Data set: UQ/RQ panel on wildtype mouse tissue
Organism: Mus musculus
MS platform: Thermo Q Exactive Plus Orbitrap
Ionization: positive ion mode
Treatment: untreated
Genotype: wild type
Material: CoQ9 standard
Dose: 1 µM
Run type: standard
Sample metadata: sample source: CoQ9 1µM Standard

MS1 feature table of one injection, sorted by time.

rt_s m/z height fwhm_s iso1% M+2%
470 880.756 1.7e4 9 - -
471 947.686 3.5e4 7 - -
471 928.712 3.3e4 21 - -
471 673.488 2.8e4 12 - -
471 825.590 2.6e4 4 - -
471 752.509 2.6e4 31 - -
471 703.414 2.4e4 4 - -
471 959.701 2.3e4 9 69 -
471 930.660 2.3e4 12 - -
471 961.717 2.2e4 42 - -
471 971.739 2.0e4 18 - -
471 631.470 1.9e4 22 - -
471 731.556 1.9e4 5 - -
471 699.408 1.8e4 29 - -
471 714.746 1.8e4 17 - -
471 604.608 1.7e4 61 - -
471 770.619 1.7e4 6 - -
471 873.761 1.6e4 4 - -
472 653.473 1.5e4 11 - -
472 635.462 2.0e4 10 - -
472 781.596 1.8e4 7 - -
472 674.500 1.5e4 30 - -
473 952.702 2.2e4 7 - -
473 964.732 1.5e4 13 - -
474 775.574 2.5e4 7 - -
474 838.619 2.1e4 12 - -
474 802.593 2.1e4 15 - -
474 821.613 2.1e4 9 - -
474 770.606 1.6e4 7 - -
475 644.504 2.7e4 44 - -
475 827.599 1.9e4 2 - -
475 945.716 2.5e4 4 - -
476 755.575 1.8e4 8 - -
476 723.507 1.8e4 24 44 -
476 633.446 1.8e4 10 - -
476 750.531 1.5e4 30 - -
476 776.582 1.5e4 7 - -
478 959.724 1.5e4 4 - -
479 815.630 2.1e4 11 - -
479 672.536 1.9e4 9 - -
479 792.595 1.5e4 9 - -
480 737.536 2.1e4 17 - -
480 751.521 1.6e4 22 - -
480 809.585 2.2e4 3 - -
480 814.637 1.7e4 4 - -
480 837.593 3.5e4 15 - -
480 890.657 3.3e4 2 - -
480 649.446 3.1e4 25 - -
480 811.576 3.1e4 9 - -
480 888.749 2.7e4 4 - -
480 952.709 2.7e4 4 - -
480 827.598 2.4e4 4 - -
480 721.499 2.3e4 8 - -
480 759.572 2.3e4 5 - -
480 786.586 2.2e4 8 - -
480 693.474 2.0e4 11 - -
480 803.595 2.0e4 18 - -
480 829.621 1.9e4 9 - -
480 874.782 1.7e4 3 - -
480 747.547 1.6e4 12 - -
480 603.444 1.6e4 13 - -
481 813.602 3.4e4 3 - -
481 942.711 2.7e4 13 - -
481 823.604 2.7e4 7 - -
481 902.702 2.6e4 2 - -
481 963.713 2.5e4 4 - -
481 835.588 2.5e4 1 - -
481 969.713 2.5e4 3 - -
481 605.415 2.3e4 8 - -
481 648.475 2.2e4 13 - -
481 825.577 2.2e4 8 - -
481 879.761 2.0e4 5 - -
481 861.618 2.0e4 2 - -
481 948.696 1.9e4 8 - -
481 833.602 1.9e4 41 - -
481 789.599 1.8e4 5 - -
481 776.573 1.8e4 2 - -
481 828.629 1.7e4 8 - -
481 846.625 1.7e4 1 - -
481 849.631 1.7e4 5 - -
481 956.722 1.6e4 1 - -
481 851.600 1.6e4 16 - -
481 705.512 1.5e4 3 64 -
481 633.449 1.7e4 5 - -
481 635.470 1.9e4 2 - -
481 845.617 1.7e4 1 - -
481 792.579 1.5e4 1 - -
481 661.497 1.5e4 7 - -
481 797.632 1.9e4 1 - -
481 890.792 1.8e4 2 - -
481 864.654 2.0e4 1 - -
481 687.447 1.8e4 1 - -
481 753.516 1.5e4 4 - -
482 942.729 1.9e4 1 - -
482 948.714 1.8e4 1 - -
482 950.691 2.3e4 1 - -
482 688.529 2.0e4 12 - -
482 833.255 1.7e4 2 - -
482 955.738 1.6e4 1 - -
482 814.645 2.0e4 3 - -
483 902.722 2.2e4 1 - -
483 904.677 2.2e4 2 - -
483 747.540 1.7e4 2 - -
483 732.551 1.9e4 21 - -
483 673.488 2.5e4 1 - -
483 729.422 2.4e4 2 - -
483 771.609 2.3e4 2 - -
483 853.616 1.9e4 4 - -
483 781.602 1.8e4 3 - -
483 811.570 2.8e4 2 - -
483 672.535 2.0e4 3 - -
483 795.606 1.8e4 2 - -
483 947.691 3.4e4 8 - -
483 825.598 2.7e4 2 - -
483 843.698 2.4e4 3 - -
483 793.582 2.4e4 10 - -
483 635.463 2.0e4 3 - -
484 837.597 2.7e4 3 80 -
484 829.631 2.2e4 2 - -
484 965.714 2.2e4 3 53 -
484 971.742 2.0e4 2 - -
484 900.694 2.0e4 2 - -
484 755.565 1.9e4 2 - -
484 776.580 1.6e4 4 - -
484 956.714 1.5e4 1 - -
484 788.591 2.1e4 2 - -
484 737.531 2.1e4 4 - -
484 688.534 2.0e4 1 - -
484 902.710 1.8e4 2 - -
484 803.597 1.8e4 1 - -
484 730.563 1.8e4 69 - -
484 890.787 1.6e4 3 - -
484 962.731 1.5e4 3 - -
484 967.693 2.6e4 2 - -
484 797.571 2.6e4 1 - -
484 821.611 1.9e4 1 - -
484 874.804 1.9e4 5 - -
484 830.642 1.8e4 18 - -
484 957.700 1.7e4 1 - -
484 770.622 1.7e4 3 - -
484 747.551 1.5e4 1 - -
484 877.742 2.2e4 8 - -
484 821.625 2.0e4 2 - -
484 611.354 1.5e4 4 - -
484 825.581 2.7e4 3 - -
485 853.719 2.0e4 3 - -
485 853.635 1.8e4 2 - -
485 732.551 2.0e4 8 - -
485 666.458 1.8e4 27 - -
485 775.575 3.4e4 10 - -
485 942.726 3.1e4 5 - -
485 859.676 2.6e4 2 - -
485 788.600 2.4e4 6 - -
485 774.572 2.3e4 1 - -
485 948.694 2.2e4 2 - -
485 771.608 2.1e4 1 - -
485 965.730 2.1e4 1 - -
485 812.625 2.0e4 2 - -
485 605.412 2.0e4 1 - -
485 946.708 2.0e4 2 - -
485 635.461 1.9e4 10 - -
485 786.595 1.9e4 1 - -
485 670.418 1.9e4 2 - -
485 873.754 1.6e4 1 - -
485 766.764 1.5e4 22 - -
485 673.488 2.5e4 1 - -
485 789.587 1.5e4 2 - -
485 900.778 2.0e4 2 - -
485 675.497 1.9e4 2 - -
485 818.602 1.6e4 1 - -
485 964.739 1.5e4 2 - -
486 862.772 2.0e4 3 - -
486 614.493 1.6e4 1 - -
486 731.550 2.1e4 3 - -
486 800.591 1.9e4 2 - -
486 843.710 2.1e4 2 61 -
486 971.731 1.7e4 1 - -
486 858.674 3.5e4 5 - -
486 965.701 3.2e4 2 - -
486 930.665 2.9e4 9 - -
486 802.598 2.7e4 11 - -
486 814.649 2.7e4 1 - -
486 769.598 2.7e4 27 - -
486 955.719 2.7e4 1 - -
486 770.610 2.3e4 7 - -
486 776.576 2.1e4 6 - -
486 851.606 2.0e4 4 - -
486 781.594 1.9e4 3 - -
486 960.717 1.9e4 5 - -
486 970.731 1.8e4 8 - -
486 964.726 1.8e4 11 - -
486 968.722 1.7e4 10 - -
486 853.614 1.7e4 1 - -
486 820.606 1.7e4 2 - -
486 753.512 1.7e4 1 - -
486 784.598 1.6e4 1 - -
486 767.544 1.5e4 5 - -
487 877.750 2.3e4 2 - -
487 771.603 2.2e4 2 - -
487 786.581 2.1e4 1 - -
487 733.547 1.6e4 4 - -
487 872.764 3.5e4 54 - -
487 969.717 2.1e4 2 - -
487 853.722 1.9e4 6 - -
487 716.552 1.7e4 48 - -
487 674.499 1.7e4 7 - -
487 744.579 1.6e4 13 - -
487 748.549 1.6e4 18 - -
487 791.557 1.6e4 4 - -
487 957.706 2.5e4 9 - -
487 874.802 2.0e4 2 - -
487 877.630 1.9e4 2 - -
487 838.624 1.8e4 1 - -
487 772.604 1.8e4 5 - -
487 646.458 1.7e4 1 - -
487 783.614 2.6e4 2 65 -
487 803.596 1.9e4 5 56 73
487 688.524 1.7e4 2 65 -
487 774.582 2.2e4 4 - -
487 672.534 2.1e4 17 - -
487 875.635 1.5e4 2 - -
488 673.488 2.9e4 3 - -
488 880.622 2.6e4 3 - -
488 645.451 2.2e4 6 49 -
488 675.508 2.1e4 1 - -
488 789.599 1.8e4 4 - -
488 688.534 1.8e4 2 - -
488 773.569 3.5e4 22 - -
488 858.669 3.2e4 4 - -
488 835.577 3.1e4 9 - -
488 856.647 3.0e4 2 - -
488 825.592 3.0e4 3 49 93
488 963.712 2.9e4 3 - -
488 901.669 2.9e4 1 - -
488 888.786 2.8e4 3 - -
488 955.727 2.8e4 4 - -
488 954.731 2.7e4 6 - -
488 814.638 2.7e4 5 - -
488 769.590 2.5e4 2 - -
488 757.590 2.4e4 6 - -
488 843.722 2.4e4 5 - -
488 659.530 2.2e4 5 - -
488 800.578 2.1e4 5 - -
488 902.714 2.1e4 1 - -
488 755.572 2.0e4 2 62 -
488 699.409 2.0e4 2 - -
488 829.620 1.9e4 4 70 -
488 791.543 1.8e4 1 - -
488 603.446 1.7e4 4 - -
488 807.580 1.6e4 1 - -
488 656.508 1.5e4 25 - -
488 967.713 2.7e4 4 - -
488 815.632 2.4e4 2 - -
488 729.407 2.2e4 4 - -
488 809.567 2.1e4 1 - -
488 783.599 2.0e4 2 - -
488 751.520 1.9e4 7 - -
488 759.578 1.8e4 1 - -
488 851.606 1.7e4 4 - -
488 833.592 1.6e4 1 - -
488 828.624 1.6e4 6 - -
488 735.523 1.5e4 11 - -
488 679.478 2.9e4 59 - -
488 639.416 2.7e4 50 - -
488 759.566 2.6e4 10 - -
488 861.616 2.4e4 5 - -
488 648.477 2.1e4 1 - -
488 874.781 2.0e4 1 - -
488 838.609 1.8e4 2 - -
489 784.595 1.8e4 3 - -
489 614.487 1.7e4 4 - -
489 675.495 1.9e4 2 - -
489 767.545 1.6e4 3 - -
489 880.755 1.6e4 3 - -
489 825.578 2.7e4 4 - -
489 856.659 2.4e4 1 - -
489 838.626 1.8e4 2 - -
489 774.575 2.0e4 1 - -
489 769.598 2.7e4 10 - -
489 703.400 2.6e4 7 - -
489 864.640 2.5e4 10 - -
489 963.729 2.2e4 5 - -
489 755.581 1.5e4 2 - -
490 631.469 1.8e4 2 - -
490 837.599 3.2e4 5 - -
490 819.598 3.0e4 30 - -
490 901.675 2.8e4 3 - -
490 959.712 2.6e4 35 - -
490 965.716 2.6e4 5 - -
490 783.613 2.5e4 1 - -
490 967.711 2.5e4 1 - -
490 766.525 2.5e4 42 - -
490 845.610 2.2e4 4 - -
490 847.637 2.1e4 2 - -
490 670.428 1.9e4 4 - -
490 721.505 1.8e4 4 - -
490 730.563 1.8e4 15 - -
490 761.576 1.8e4 9 - -
490 962.728 1.8e4 6 - -
490 803.606 1.8e4 5 - -
490 648.468 1.5e4 2 - -
490 832.646 1.5e4 5 - -
490 947.687 3.3e4 2 - -
490 950.685 3.3e4 7 - -
490 677.485 2.2e4 1 - -
490 902.708 2.0e4 2 - -
490 962.721 1.7e4 2 - -
490 880.658 2.6e4 4 - -
490 849.610 1.8e4 1 - -
490 839.672 3.0e4 1 - -
490 673.489 2.3e4 4 - -
490 781.599 1.9e4 4 - -
490 755.564 1.7e4 2 - -
491 842.692 2.3e4 2 - -
491 789.601 1.6e4 1 - -
491 930.193 1.6e4 3 - -
491 903.670 3.2e4 3 73 -
491 829.605 1.7e4 2 - -
491 942.714 3.4e4 4 - -
491 947.701 3.3e4 1 72 -
491 825.598 2.9e4 3 - -
491 930.668 2.8e4 2 - -
491 619.438 2.7e4 11 - -
491 783.583 2.7e4 1 - -
491 757.594 2.4e4 4 - -
491 645.458 2.3e4 2 - -
491 675.509 2.2e4 2 - -
491 800.580 2.2e4 5 - -
491 829.623 2.2e4 9 - -
491 812.609 2.2e4 2 - -
491 687.443 2.1e4 7 - -
491 973.737 2.0e4 4 - -
491 862.752 1.7e4 8 - -
491 659.530 1.7e4 4 - -
491 796.644 1.6e4 2 - -
491 784.607 1.6e4 1 - -
491 890.793 1.6e4 2 - -
491 944.721 3.1e4 41 - -
491 950.692 2.9e4 4 - -
491 788.600 2.3e4 5 - -
491 697.654 1.7e4 37 - -
491 842.698 2.9e4 29 - -
492 729.407 2.7e4 1 - -
492 965.726 2.5e4 1 - -
492 874.803 2.4e4 5 - -
492 955.711 2.3e4 1 - -
492 827.596 2.3e4 2 - -
492 760.576 2.0e4 33 - -
492 771.602 2.0e4 1 77 -
492 759.574 1.8e4 1 - -
492 861.608 1.8e4 1 - -
492 966.742 1.5e4 4 - -
492 815.630 2.3e4 8 - -
492 838.613 2.0e4 4 - -
492 786.582 1.8e4 1 - -
492 762.563 1.6e4 12 - -
492 942.727 2.5e4 2 - -
492 809.569 2.4e4 5 - -
492 648.473 2.3e4 3 - -
492 971.733 2.0e4 8 - -
492 776.570 1.5e4 3 - -
492 732.551 2.0e4 7 - -
492 792.594 1.5e4 6 - -
492 767.540 1.6e4 1 - -
492 970.741 1.6e4 4 - -
492 633.448 1.5e4 2 - -
493 649.447 2.8e4 2 - -
493 837.589 2.7e4 2 - -
493 835.586 2.4e4 2 - -
493 757.583 2.0e4 2 - -
493 687.435 1.9e4 2 - -
493 877.741 1.8e4 1 - -
493 659.514 1.8e4 2 - -
493 858.671 3.1e4 2 - -
493 825.582 2.8e4 2 - -
493 901.672 2.8e4 1 - -
493 853.597 2.3e4 1 - -
493 849.642 1.9e4 1 - -
493 816.638 1.5e4 1 - -
493 957.692 2.3e4 2 - -
493 844.719 1.7e4 1 - -
493 687.446 1.6e4 2 - -
494 839.661 3.5e4 3 - -
494 783.605 2.9e4 3 - -
494 786.595 2.0e4 5 - -
494 847.631 1.9e4 2 - -
494 812.609 1.7e4 2 - -
494 953.716 3.0e4 1 - -
494 965.719 2.6e4 4 - -
494 967.713 2.6e4 3 - -
494 809.591 2.5e4 1 - -
494 843.723 2.4e4 3 - -
494 964.743 1.5e4 1 - -
494 942.729 2.9e4 3 - -
494 693.470 2.3e4 16 - -
494 902.702 2.0e4 2 - -
494 957.722 1.9e4 1 - -
494 975.745 1.5e4 2 - -
494 872.767 3.1e4 3 - -
494 838.625 1.7e4 1 - -
